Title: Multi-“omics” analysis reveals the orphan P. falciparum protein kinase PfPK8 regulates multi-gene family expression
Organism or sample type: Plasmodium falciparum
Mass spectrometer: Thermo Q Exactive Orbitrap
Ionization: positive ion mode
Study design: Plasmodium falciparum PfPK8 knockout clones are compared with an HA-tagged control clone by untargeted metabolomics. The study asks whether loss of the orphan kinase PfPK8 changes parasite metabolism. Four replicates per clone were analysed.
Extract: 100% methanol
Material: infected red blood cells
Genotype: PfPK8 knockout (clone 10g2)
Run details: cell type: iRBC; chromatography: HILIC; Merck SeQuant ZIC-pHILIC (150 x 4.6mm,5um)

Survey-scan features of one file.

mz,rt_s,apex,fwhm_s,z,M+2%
338.182,849,1.0e6,15,1,-
231.140,849,7.5e5,8,2,-
922.258,849,4.7e5,8,1,37
304.114,849,3.8e5,9,-,-
520.177,849,3.2e5,8,-,-
1125.739,849,2.8e5,13,-,-
213.160,849,2.5e5,6,-,-
439.194,850,4.4e5,9,-,-
413.791,850,3.3e5,12,-,-
378.211,850,1.6e5,5,-,-
1029.239,850,2.1e5,7,-,-
365.112,850,1.6e5,10,-,-
239.139,851,4.7e5,18,-,-
993.178,851,2.8e5,14,-,-
505.262,852,4.6e5,14,-,-
198.116,852,3.1e5,10,-,-
340.804,852,1.9e5,10,-,-
637.156,853,5.2e5,15,1,-
463.277,853,2.7e5,12,-,-
875.700,853,2.1e5,7,2,-
733.147,853,1.7e5,5,-,-
188.128,853,1.4e5,19,-,-
204.123,853,1.4e5,11,-,-
264.099,853,1.4e5,7,-,-
780.203,854,7.8e5,8,1,-
491.157,854,3.6e5,14,-,-
276.119,854,3.5e5,13,-,-
802.182,854,2.4e5,9,-,-
163.071,854,1.4e5,7,-,-
260.170,854,1.4e5,8,-,-
226.143,854,1.2e5,18,-,-
196.105,854,1.2e5,16,-,-
145.049,855,7.8e5,16,-,-
219.026,855,7.2e5,12,-,-
518.293,855,5.3e5,12,1,-
470.144,855,4.2e5,13,-,-
430.193,855,3.8e5,12,-,-
266.142,855,3.1e5,12,-,-
162.076,855,2.9e5,11,-,-
181.090,855,2.8e5,12,-,-
340.314,855,2.5e5,9,2,-
334.186,855,1.5e5,3,-,-
791.561,855,1.2e5,8,-,-
132.050,856,3.5e5,4,-,-
412.304,856,2.2e5,10,-,-
132.053,857,6.9e5,13,-,-
637.650,857,1.9e5,7,-,-
184.095,857,1.7e5,11,-,-
462.349,857,1.7e5,8,-,-
526.874,857,1.4e5,14,-,-
314.280,857,1.2e5,17,-,-
210.089,857,1.2e5,8,-,-
127.039,858,2.8e5,8,-,-
383.116,859,9.8e5,9,-,-
300.128,859,9.8e5,6,-,-
495.101,859,9.5e5,11,1,-
163.060,859,4.6e5,15,-,-
167.034,859,2.3e5,12,-,-
212.074,859,1.9e5,16,-,-
340.327,859,1.6e5,8,-,-
123.080,859,1.5e5,8,-,-
235.172,859,1.5e5,6,-,-
88.076,859,1.5e5,8,-,-
419.315,859,1.4e5,8,-,-
358.233,859,1.4e5,5,-,-
142.047,859,1.2e5,7,-,-
258.139,860,1.1e6,11,-,-
340.303,860,6.8e5,17,-,-
258.073,860,5.8e5,5,-,-
131.129,860,5.6e5,116,-,-
184.090,860,5.0e5,6,-,-
252.108,860,4.9e5,9,-,-
340.204,860,3.4e5,9,-,-
343.153,860,2.8e5,5,-,-
125.000,860,2.6e5,13,-,-
219.134,860,2.6e5,7,-,-
184.051,860,2.5e5,7,-,-
158.154,860,2.0e5,7,-,-
389.253,860,1.6e5,8,-,-
334.259,860,1.5e5,11,-,-
346.047,861,7.8e5,21,-,-
279.119,861,5.4e5,7,-,-
114.055,861,4.5e5,11,-,-
148.040,861,3.5e5,4,-,-
350.106,861,2.8e5,6,-,-
85.028,861,2.4e5,15,-,-
146.165,861,2.2e5,11,-,-
130.966,861,2.2e5,8,-,-
133.063,861,1.8e5,11,-,-
269.194,861,1.5e5,19,-,-
86.060,862,4.3e5,11,-,-
280.092,863,5.0e5,12,-,-
302.565,863,2.5e5,5,3,-
148.106,864,3.2e5,10,-,-
227.064,864,2.9e5,8,-,-
343.305,864,2.9e5,10,-,-
790.557,864,2.7e5,7,-,-
86.096,864,1.7e5,12,-,-
485.333,865,2.2e5,24,-,-
290.117,865,1.7e5,7,-,-
336.048,865,1.5e5,24,-,-
205.082,865,1.2e6,13,-,-
352.135,865,3.0e5,8,-,-
323.164,865,2.7e5,13,-,-
747.571,865,1.9e5,22,-,-
359.192,865,1.9e5,9,-,-
573.251,865,1.9e5,12,-,-
526.874,865,1.8e5,8,-,-
790.627,865,1.5e5,14,-,-
130.059,867,3.1e5,5,-,-
152.032,867,2.2e5,5,-,-
348.757,867,1.8e5,9,-,-
243.037,867,1.5e5,11,-,-
148.080,867,7.0e5,15,-,-
258.147,867,4.1e5,9,-,-
130.039,867,4.0e5,8,-,-
426.047,867,3.4e5,10,-,-
317.081,867,3.3e5,12,-,-
328.111,867,3.1e5,10,-,-
353.108,867,1.8e5,9,-,-
192.024,867,1.7e5,7,-,-
431.261,867,1.4e5,17,-,-
789.618,867,1.3e5,8,-,-
447.025,868,2.8e5,13,-,-
131.034,868,2.7e5,10,-,-
526.373,868,2.3e5,8,-,-
359.148,868,2.2e5,12,-,-
340.204,868,2.1e5,12,-,-
228.099,868,1.9e5,6,-,-
453.410,868,1.7e5,14,-,-
339.078,868,1.6e5,12,-,-
149.058,869,7.3e5,11,-,-
186.016,869,4.9e5,16,-,-
212.112,869,4.9e5,10,-,-
348.257,869,4.4e5,18,-,-
432.220,869,3.7e5,11,1,-
219.098,869,3.5e5,9,-,-
317.097,869,3.0e5,7,-,-
299.712,869,2.9e5,20,-,-
284.222,869,2.8e5,34,-,-
172.169,869,2.4e5,16,-,-
599.401,869,2.1e5,5,-,-
464.136,869,1.7e5,10,-,-
215.129,869,1.6e5,15,-,-
719.540,869,1.4e5,27,-,-
198.089,870,6.3e5,23,-,-
340.717,870,2.2e5,10,-,-
763.229,870,2.0e5,15,1,-
195.122,870,1.7e5,9,-,-
229.155,870,1.7e5,9,-,-
271.090,871,7.7e5,12,-,-
148.084,871,3.8e5,8,-,-
251.164,871,2.5e5,14,-,-
452.359,871,1.6e5,24,-,-
480.113,871,1.5e5,13,-,-
340.190,871,1.4e5,6,-,-
454.848,871,1.3e5,12,-,-
235.689,872,4.5e5,10,-,-
485.199,872,4.1e5,20,-,-
213.026,872,3.0e5,6,-,-
163.595,872,2.4e5,8,-,-
403.193,872,2.1e5,8,-,-
201.087,872,1.9e5,9,-,-
130.159,872,1.8e5,15,-,-
441.343,872,1.8e5,19,-,-
192.138,872,1.8e5,25,-,-
212.064,872,1.5e5,8,-,-
196.105,872,1.4e5,13,-,-
226.144,872,1.4e5,6,-,-
119.090,872,1.3e5,5,-,-
131.118,872,1.3e5,18,-,-
225.160,872,1.2e5,11,-,-
190.082,873,3.0e5,10,-,-
287.064,873,2.4e5,9,-,-
686.346,873,1.6e5,7,-,-
329.243,873,1.4e5,26,-,-
326.182,874,3.4e5,12,-,-
350.106,874,1.9e5,10,-,-
245.205,874,1.9e5,8,-,-
383.115,875,6.1e5,12,-,-
342.133,875,4.1e5,10,-,-
340.225,875,3.8e5,15,-,-
303.138,875,3.7e5,18,-,-
545.293,875,2.2e5,8,-,-
132.087,875,1.8e5,6,-,-
115.075,875,1.6e5,9,-,-
422.106,875,1.5e5,8,-,-
339.753,875,1.3e5,18,-,-
312.264,875,1.3e5,8,-,-
598.417,875,1.2e5,10,-,-
294.206,875,1.1e5,13,-,-
219.026,876,6.1e5,10,-,-
163.060,876,3.2e5,12,-,-
455.116,876,1.5e5,8,-,-
308.065,877,7.1e5,10,-,-
347.192,877,4.2e5,10,-,-
330.046,877,2.4e5,9,-,-
310.113,877,2.1e5,10,-,-
114.091,877,1.5e5,9,-,-
347.249,877,1.5e5,9,-,-
